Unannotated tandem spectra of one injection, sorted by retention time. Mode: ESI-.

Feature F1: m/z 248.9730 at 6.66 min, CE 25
112.9846|4; 154.9727|1; 248.9729|100

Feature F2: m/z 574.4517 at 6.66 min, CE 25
143.6090|1; 226.9262|1; 301.2245|1; 574.4514|100

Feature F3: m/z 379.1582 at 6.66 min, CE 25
99.9247|22; 115.9197|12; 116.9275|24; 129.0871|2; 131.0577|2; 174.9552|25;
283.9915|3; 301.2016|5; 301.2408|5; 361.1480|3; 379.1576|100

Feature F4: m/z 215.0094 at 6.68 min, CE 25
214.9608|1; 214.9702|1; 215.0092|100; 215.0586|1; 215.1279|1

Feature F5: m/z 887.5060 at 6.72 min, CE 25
231.2115|6; 279.2327|96; 285.2586|19; 290.8772|5; 301.2071|11; 303.2336|15;
305.2493|10; 329.2480|74; 655.0859|5; 819.5188|100; 842.7532|6

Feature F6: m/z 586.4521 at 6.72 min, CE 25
93.9352|2; 96.8723|2; 103.8968|2; 138.9151|2; 375.1166|2; 499.7312|2;
586.4514|100

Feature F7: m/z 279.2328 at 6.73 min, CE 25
279.1255|1; 279.1621|1; 279.1747|1; 279.2327|100

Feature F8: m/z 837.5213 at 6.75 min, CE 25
75.0076|9; 93.0571|4; 110.9337|4; 113.0235|21; 175.0243|6; 178.1999|3;
277.2162|41; 279.2320|39; 281.2479|4; 283.2399|4; 302.7461|4; 327.2328|10;
361.0840|4; 371.8711|4; 442.1135|4; 509.2755|5; 527.2888|9; 559.2853|3;
577.3026|9; 769.5057|28; 792.8862|4; 837.5157|100

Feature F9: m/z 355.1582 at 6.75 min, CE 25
77.9810|3; 93.0130|3; 99.9247|7; 110.9380|3; 115.9196|5; 116.9273|24;
280.7189|4; 343.1640|4; 355.1578|100

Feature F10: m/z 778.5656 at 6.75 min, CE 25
110.9360|1; 140.0110|1; 153.0920|1; 156.9711|1; 189.1653|1; 193.1238|1;
196.0377|1; 229.0203|1; 255.2327|10; 281.2257|2; 301.2215|1; 343.2264|5;
452.2805|3; 598.0154|1; 778.5682|100

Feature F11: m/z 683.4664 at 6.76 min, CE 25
93.8562|35; 110.9387|54; 111.0811|52; 255.2343|100; 279.2321|51; 301.2140|100;
301.2487|46; 477.8290|46

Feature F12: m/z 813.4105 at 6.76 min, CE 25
96.0225|6; 99.9248|5; 100.9330|7; 115.9197|100; 158.9746|93; 242.8647|5;
277.2164|9; 301.2244|16; 594.7924|6

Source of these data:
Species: Mus musculus
Mass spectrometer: Thermo Q Exactive Plus Orbitrap
Material: liver
Treatment: 24 h fasting, no NAC
Genotype: wild type
Method: negative mode, reversed phase C18
Sample: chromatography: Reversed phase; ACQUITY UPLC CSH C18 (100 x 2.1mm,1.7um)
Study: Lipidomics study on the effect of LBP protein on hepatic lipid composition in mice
